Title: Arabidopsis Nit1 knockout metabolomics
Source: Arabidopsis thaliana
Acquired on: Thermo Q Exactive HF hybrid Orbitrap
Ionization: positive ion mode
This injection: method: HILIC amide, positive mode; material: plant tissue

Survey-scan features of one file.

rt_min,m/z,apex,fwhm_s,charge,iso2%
3.00,81.0336,2.3e6,3,-,-
3.02,161.1326,5.7e6,6,-,-
3.02,123.0805,3.0e6,6,-,-
3.02,432.2595,2.4e6,6,-,-
3.02,179.1432,2.4e6,6,-,-
3.02,151.0755,1.4e6,7,-,-
3.02,143.0816,1.2e6,7,-,-
3.02,209.1452,1.1e6,6,-,-
3.02,147.1169,1.1e6,7,-,-
3.02,121.1013,1.1e6,7,-,-
3.02,136.1203,8.9e5,6,-,-
3.04,135.1169,8.0e6,4,-,-
3.04,149.0962,6.6e6,6,1,-
3.04,163.1118,5.5e6,6,1,-
3.04,189.1275,5.5e6,6,-,-
3.04,204.1134,4.0e6,2,1,-
3.04,425.1575,3.7e6,7,-,-
3.04,346.0771,3.2e6,8,1,-
3.04,119.0857,2.7e6,6,-,-
3.04,113.0598,2.1e6,4,1,-
3.04,141.0408,2.1e6,4,-,-
3.04,165.1275,1.7e6,6,1,-
3.04,170.0812,1.0e6,7,-,-
3.04,107.0856,1.0e6,7,-,-
3.04,197.1174,9.8e5,7,-,-
3.05,381.1143,4.0e6,8,1,-
3.05,97.0762,2.5e6,2,-,-
3.05,563.2965,2.3e6,2,1,-
3.05,124.0870,2.1e6,7,1,-
3.05,139.9147,2.0e6,7,-,-
3.05,192.0691,1.4e6,3,-,-
3.05,114.0914,1.4e6,2,-,-
3.05,296.1706,1.3e6,8,-,-
3.05,114.0551,1.3e6,6,-,-
3.05,445.2548,1.2e6,4,-,-
3.05,782.5693,1.0e6,6,1,-
3.05,339.1078,1.0e6,6,1,-
3.05,161.0921,9.6e5,6,-,-
3.05,145.0523,9.5e5,2,-,-
3.05,563.2239,9.0e5,2,-,-
3.05,328.1969,1.5e6,2,1,-
3.05,128.1070,1.5e6,2,-,-
3.06,180.1020,2.4e6,2,-,-
3.06,148.1140,9.8e5,1,-,-
3.08,103.8146,3.8e6,4,-,-
3.09,416.4327,5.7e6,4,-,-
3.09,105.4165,4.6e6,2,-,-
3.09,279.2592,2.9e6,2,-,-
3.09,67.5491,2.1e6,2,-,-
3.09,67.5502,1.4e6,2,-,-
3.09,271.1988,1.3e6,2,-,-
3.10,102.8210,4.5e6,3,-,-
3.10,103.8159,3.7e6,5,-,-
3.10,104.3999,3.7e6,3,-,-
3.10,105.4175,3.6e6,4,-,-
3.10,108.1320,2.2e6,3,-,-
3.11,104.4004,2.7e6,2,-,-
3.12,232.1198,1.3e6,11,-,-
3.13,104.1272,2.8e6,2,-,-
3.14,133.0795,3.0e6,2,-,-
3.14,102.1026,1.4e6,2,-,-
3.14,241.1430,1.4e6,4,-,-
3.15,310.1498,2.9e6,3,1,-
3.15,506.2787,1.7e6,2,-,-
3.15,278.1237,1.0e6,7,-,-
3.16,104.0883,1.4e6,3,-,-
3.17,242.0871,1.3e6,30,-,-
3.17,426.1762,1.0e6,6,-,-
3.17,296.1706,9.5e5,9,-,-
3.17,105.1137,9.3e5,5,-,-
3.17,74.0965,9.2e5,2,-,-
3.17,86.0965,6.8e6,3,-,-
3.17,85.0285,4.9e6,3,-,-
3.17,135.1169,2.8e6,6,1,-
3.17,381.1143,2.5e6,6,1,-
3.17,346.0773,1.9e6,7,-,-
3.17,165.1276,1.7e6,5,-,-
3.17,373.1284,1.5e6,9,-,-
3.17,224.0768,1.0e6,11,-,-
3.17,199.0602,1.0e6,6,-,-
3.17,170.0812,1.0e6,5,-,-
3.17,284.1131,9.3e5,5,-,-
3.17,575.2867,9.1e5,10,-,-
3.18,268.2637,2.0e6,3,1,-
3.18,144.1133,1.6e6,3,-,-
3.18,783.5730,9.5e5,10,1,-
3.19,193.0862,1.4e6,6,-,-
3.19,116.0707,1.2e6,35,-,-
3.19,369.1911,1.0e6,10,-,-
3.20,175.0603,6.0e6,5,1,-
3.20,119.0527,2.0e6,8,-,-
3.20,208.1367,1.8e6,3,-,-
3.20,210.0973,1.8e6,5,-,-
3.21,99.0918,3.8e6,3,-,-
3.22,145.0496,8.2e6,4,1,-
3.22,97.0285,4.2e6,7,1,-
3.22,163.0602,4.1e6,10,1,-
3.22,127.0391,4.0e6,10,-,-
3.22,180.0868,3.0e6,13,-,-
3.22,261.0738,2.4e6,9,1,-
3.22,340.0523,1.6e6,5,-,-
3.22,172.0605,1.3e6,8,-,-
3.22,109.0285,1.2e6,10,-,-
3.22,369.1183,6.6e6,9,1,3
3.22,88.0758,3.8e6,17,-,-
3.22,198.0875,2.0e6,9,-,-
3.22,782.5690,1.9e6,13,-,-
3.22,223.1330,1.6e6,6,1,-
3.22,412.1210,1.5e6,5,1,-
3.22,245.0999,1.3e6,9,-,-
3.22,99.0805,1.0e6,8,-,-
3.22,163.0754,9.4e5,4,-,-
3.23,114.1027,1.5e6,3,-,-
3.24,486.3064,9.7e5,3,-,-
3.25,145.0496,7.0e6,3,-,-
3.25,174.1027,3.4e6,4,1,-
3.25,486.2336,1.5e6,3,1,-
3.25,196.0971,1.1e6,4,-,-
3.27,83.0604,2.9e6,2,-,-
3.27,204.0869,1.3e6,9,-,-
3.27,90.0550,1.1e6,2,-,-
3.27,151.0424,7.7e6,2,-,-
3.27,170.1177,3.8e6,12,-,-
3.27,418.2075,3.1e6,5,1,-
3.27,780.5541,2.6e6,15,1,-
3.27,176.0378,2.1e6,13,-,-
3.27,200.0918,1.4e6,4,-,-
3.27,371.2068,1.4e6,9,-,-
3.27,142.0500,1.2e6,11,-,-
3.27,302.1236,9.9e5,5,-,-
3.27,759.5730,9.7e5,20,-,-
3.27,286.2745,9.6e5,2,-,-
3.27,225.0891,9.4e5,2,1,-
3.29,406.2440,6.7e6,7,1,4
3.29,191.1431,4.2e6,6,-,-
3.29,69.0449,4.1e6,3,-,-
3.29,227.1642,2.9e6,8,-,-
3.29,210.1571,2.3e6,9,-,-
3.29,90.0550,1.7e6,7,-,-
3.29,366.2125,1.1e6,6,-,-
3.29,84.0809,1.0e6,4,-,-
3.30,220.1082,3.1e6,5,-,-
3.30,427.1733,1.1e6,6,-,-
3.30,171.1492,1.0e6,3,-,-
3.31,222.1222,5.4e6,5,-,-
3.31,194.0529,1.5e6,5,-,-
3.32,202.1075,7.3e6,5,1,-
3.33,129.1023,6.6e6,7,1,-
3.33,364.0878,4.0e6,8,1,-
3.33,409.1109,3.8e6,9,1,-
3.33,184.0971,2.5e6,5,-,-
3.33,221.1160,2.3e6,5,-,-
3.33,150.0585,1.8e6,8,-,-
3.33,778.5386,1.6e6,12,1,-
3.33,92.0370,1.4e6,6,-,-
3.34,85.0761,1.8e6,2,-,-
3.34,795.2320,9.7e5,6,-,-
3.35,758.5694,1.9e6,24,-,-
3.35,128.0819,5.9e6,1,-,-
3.37,347.0612,1.6e6,7,-,-
3.37,86.0601,1.2e6,6,-,-
3.38,139.0755,2.4e6,6,1,-
3.38,194.1214,1.4e6,2,-,-
3.38,192.0420,9.1e5,7,-,-
3.38,91.0543,1.9e6,9,1,-
3.38,119.0493,1.7e6,8,-,-
3.39,175.0391,4.9e6,10,1,-
3.39,432.1868,4.2e6,9,1,-
3.39,147.0442,3.1e6,10,1,-
3.39,305.1498,2.4e6,19,1,-
3.39,756.5541,2.2e6,23,1,-
3.39,406.1606,1.6e6,8,-,-
3.40,146.0635,6.3e6,25,-,-
3.40,386.1211,4.5e6,9,-,-
3.40,135.1169,4.2e6,4,-,-
3.40,328.1968,4.1e6,10,-,-
3.40,174.0762,2.4e6,11,1,-
3.40,196.0641,5.9e6,2,1,-
3.40,84.0445,2.1e6,19,-,-
3.40,426.1609,9.2e5,9,-,-
3.42,369.1911,9.8e5,16,-,-
3.43,95.0856,7.0e6,2,1,-
3.43,149.0962,4.2e6,9,1,-
3.43,163.1118,3.6e6,8,1,-
3.43,123.0805,2.0e6,9,1,-
3.43,111.0554,1.5e6,23,-,-
3.43,113.0598,1.3e6,9,-,-
3.43,149.1174,9.3e5,9,-,-
3.44,192.0768,7.3e6,3,1,-
3.44,135.1169,5.2e6,4,1,-
3.44,232.0276,4.8e6,6,1,3
3.44,139.0503,4.4e6,7,-,-
3.44,425.1575,3.8e6,9,-,-
3.44,445.2548,3.7e6,11,1,-
3.44,161.1326,3.6e6,9,1,-
3.44,282.1557,3.2e6,4,1,-
3.44,432.2595,2.1e6,10,-,-
3.44,119.0857,2.1e6,9,1,-
3.44,123.1169,1.7e6,7,-,-
3.44,127.0979,1.5e6,2,-,-
3.44,147.1169,1.4e6,9,-,-
3.44,179.1432,1.4e6,10,1,-
3.44,107.0856,9.2e5,10,-,-
3.44,121.1013,8.9e5,10,-,-
3.44,348.1657,8.9e5,8,-,-
3.45,84.0445,2.3e6,4,-,-
3.45,127.0867,9.0e5,3,-,-
3.47,162.0550,5.5e6,2,-,-
3.47,95.0856,5.4e6,3,-,-
3.47,162.0761,1.3e6,7,-,-
3.47,163.0424,1.1e6,4,-,-
3.48,118.0652,2.8e6,16,-,-
3.48,120.0445,2.4e6,3,-,-
3.48,353.1921,2.1e6,7,1,-
3.48,174.1126,1.7e6,8,-,-
3.50,378.1762,6.0e6,8,1,-
3.50,95.0856,3.8e6,2,-,-
3.50,135.1169,3.4e6,4,-,-
3.50,381.1143,2.7e6,7,-,-
3.50,84.0445,2.3e6,3,1,-
3.50,223.1331,8.8e5,10,-,-
3.51,104.1071,5.7e6,6,-,-
3.51,268.1393,4.0e6,14,-,-
3.51,156.1132,3.4e6,4,-,-
3.51,346.0772,2.0e6,8,1,-
3.51,241.1434,1.9e6,7,1,-
3.52,88.0758,3.9e6,26,-,-
3.52,106.0500,9.2e5,68,-,-
3.53,220.0818,2.3e6,11,-,-
3.53,598.2499,2.0e6,9,-,-
3.53,538.2288,1.6e6,6,1,-
3.53,192.0656,1.4e6,7,1,-
3.53,209.1174,1.2e6,10,1,-
3.53,130.0650,8.7e5,3,-,-
3.55,95.0856,1.9e6,6,-,-
3.55,209.1398,1.5e6,3,-,-
3.57,156.1133,5.8e6,4,-,-
3.57,118.0652,4.2e6,7,1,-
3.57,144.0445,1.8e6,8,-,-
3.57,362.0639,1.7e6,6,1,-
3.57,340.0523,1.0e6,9,-,-
3.57,324.1080,1.0e6,7,-,-
3.61,205.0498,3.7e6,5,1,-
3.61,84.0445,2.5e6,6,-,-
3.61,343.1179,1.8e6,6,1,-
3.61,373.1285,1.5e6,9,1,-
3.61,427.1732,1.1e6,13,-,-
3.61,92.0370,1.1e6,4,-,-
3.61,302.1237,1.0e6,10,-,-
3.63,156.1133,7.0e6,4,1,2
3.63,146.0635,6.6e6,4,-,-
3.63,139.9148,5.6e6,12,-,-
3.63,84.0445,2.3e6,3,-,-
3.63,289.0557,1.4e6,27,-,-
3.63,160.0476,1.1e6,4,-,-
3.63,227.1027,9.4e5,4,1,-
3.64,240.8664,2.7e6,13,-,-
3.64,341.8181,1.4e6,12,-,-
3.67,393.0587,8.8e5,6,1,-
3.69,158.0271,4.4e6,14,-,-
3.69,184.0606,2.4e6,4,1,-
3.69,254.1025,1.7e6,2,-,-
3.69,147.0651,1.5e6,12,-,-
3.70,138.0551,8.3e6,3,-,-
3.70,221.0592,4.9e6,1,-,-
3.70,240.0868,4.5e6,2,-,-
3.70,171.0653,4.4e6,3,1,-
3.70,328.1427,3.9e6,2,-,-
3.70,211.1331,3.4e6,1,-,-
3.70,227.1643,2.7e6,8,1,-
3.70,282.0611,2.4e6,2,1,-
3.70,571.4726,2.3e6,1,-,-
3.70,760.5126,2.3e6,1,-,-
3.70,160.0605,2.3e6,4,-,-
3.70,573.4884,2.2e6,1,-,-
3.70,762.5274,1.9e6,1,-,-
3.70,160.0758,1.5e6,2,-,-
3.70,200.0919,1.4e6,8,-,-
3.70,229.1437,1.4e6,1,-,-
3.70,114.0551,1.3e6,4,-,-
3.70,140.0343,1.2e6,3,-,-
3.70,151.0755,1.2e6,2,-,-
3.70,549.4884,1.1e6,1,-,-
3.70,130.0323,1.0e6,1,-,-
3.70,228.1232,9.9e5,3,-,-
3.70,227.1279,9.6e5,2,-,-
3.70,109.1013,9.5e5,2,-,-
3.70,146.0635,6.8e6,3,-,-
3.70,212.1032,6.1e6,3,1,-
3.70,228.0867,2.3e6,4,1,-
3.70,310.1499,1.7e6,2,-,-
3.70,154.0500,1.6e6,8,-,-
3.70,432.2595,1.5e6,2,1,-
3.70,130.1591,1.2e6,2,-,-
3.70,379.1798,1.2e6,2,-,-
3.70,195.0766,1.1e6,4,1,-
3.70,92.0370,1.1e6,5,-,-
3.70,434.2754,8.9e5,2,-,-
3.73,130.1591,1.3e6,2,-,-
3.73,146.0635,6.4e6,2,1,-
3.73,176.0919,1.2e6,7,1,-
3.75,118.0652,1.9e6,2,-,-
3.76,252.1093,3.3e6,9,-,-
3.77,118.0652,2.0e6,9,-,-
3.78,88.0758,4.0e6,10,-,-
3.80,84.0445,1.9e6,8,-,-
3.80,61.0399,1.3e6,11,-,-
3.80,199.0966,1.3e6,14,1,-
3.80,399.1057,1.3e6,10,1,-
3.80,338.0640,9.6e5,10,1,-
3.81,282.0975,1.6e6,14,1,-
3.81,130.1591,1.5e6,6,-,-
3.81,233.0593,1.5e6,9,1,-
3.81,85.0649,1.2e6,5,-,-
3.86,130.1591,1.5e6,3,-,-
3.88,84.0445,1.7e6,7,-,-
3.90,124.0395,6.6e6,8,1,-
3.90,118.0652,2.0e6,7,-,-
3.90,353.1922,1.9e6,10,1,8
3.91,282.1550,3.0e6,11,1,-
3.91,374.1215,1.3e6,7,1,-
3.91,174.1127,1.1e6,12,-,-
3.91,88.0758,3.9e6,18,-,-
3.91,130.1591,1.7e6,7,-,-
3.91,143.0817,1.6e6,31,-,-
3.91,85.0649,1.4e6,4,1,-
3.91,61.0399,1.2e6,4,-,-
3.91,116.0707,1.1e6,13,-,-
3.92,425.1576,4.7e6,9,1,6
3.92,409.1837,2.3e6,9,1,-
3.92,303.0844,1.8e6,8,1,-
3.94,61.0399,1.4e6,3,-,-
3.94,125.0711,1.0e6,17,-,-
3.97,146.0635,6.8e6,9,-,-
3.98,104.1071,2.4e6,2,-,-
4.00,118.0652,2.0e6,6,-,-
4.00,194.1542,1.4e6,113,-,-
4.02,188.1283,3.1e6,58,1,-
4.03,162.0551,3.8e6,6,-,-
4.03,104.1071,2.9e6,2,-,-
4.04,118.0652,2.3e6,6,-,-
4.05,148.0605,4.0e6,7,1,-
4.05,104.1071,3.0e6,1,-,-
4.05,120.0657,8.9e5,10,-,-
4.06,84.0445,1.7e6,6,-,-
4.06,323.1638,1.4e6,10,1,-
4.06,425.1215,8.7e5,8,1,-
4.06,381.0950,3.5e6,6,1,7
4.06,362.0640,1.5e6,7,1,8
4.06,365.1211,1.3e6,7,-,-
4.06,131.0492,1.2e6,4,-,-
4.06,92.0370,1.2e6,2,-,-
4.07,170.1177,5.6e6,58,1,-
4.09,146.0635,6.2e6,5,-,-
4.09,406.2077,3.5e6,28,1,3
4.09,427.1370,2.9e6,10,1,9
4.09,411.1630,1.1e6,7,-,-
4.09,131.0492,1.1e6,4,-,-
4.13,118.0652,2.1e6,8,-,-
4.14,314.1812,3.3e6,14,-,-
4.18,116.0707,1.1e6,40,-,-
4.19,88.0758,3.7e6,5,-,-
4.19,401.1212,2.9e6,14,1,-
4.19,189.1275,1.4e6,7,1,-
4.19,290.0590,1.4e6,12,-,-
4.19,327.0116,1.1e6,7,1,-
4.22,327.0479,2.0e6,8,1,6
4.22,280.1393,9.2e5,9,-,-
4.23,385.1473,2.0e6,8,1,-
4.23,306.1186,1.5e6,8,-,-
4.26,380.1919,4.6e6,14,1,-
4.26,207.1382,2.4e6,10,-,-
4.26,316.0666,1.0e6,12,1,-
4.26,559.2884,9.9e5,15,-,-
4.27,144.9823,5.2e6,13,-,-
4.27,151.0755,1.0e6,7,-,-
4.28,146.9804,2.5e6,62,-,-
4.29,379.0961,1.8e6,6,1,-
4.29,503.3218,1.7e6,7,1,-
4.29,782.5691,1.3e6,4,1,-
4.29,243.1228,1.3e6,4,1,-
4.29,191.1027,1.3e6,6,1,-
4.29,225.1123,1.1e6,5,1,-
4.29,319.1291,1.0e6,7,1,-
4.29,261.1335,9.5e5,4,-,-
4.29,236.1130,8.7e5,6,-,-
4.30,236.0760,8.7e5,10,-,-
4.31,111.0554,1.8e6,40,1,-
4.32,780.5539,1.6e6,4,1,-
4.33,163.0754,5.4e6,7,1,-
4.33,131.0493,2.3e6,7,1,-
4.33,84.0445,1.7e6,12,-,-
4.33,194.0895,1.0e6,8,-,-
4.33,180.0868,9.0e5,9,-,-
4.34,404.2282,4.7e6,11,1,-
4.34,127.0391,3.2e6,17,1,-
4.34,756.5541,1.7e6,5,1,-
4.34,758.5694,1.6e6,6,1,17
4.34,566.1873,1.2e6,8,1,-
4.34,211.0967,1.1e6,8,-,-
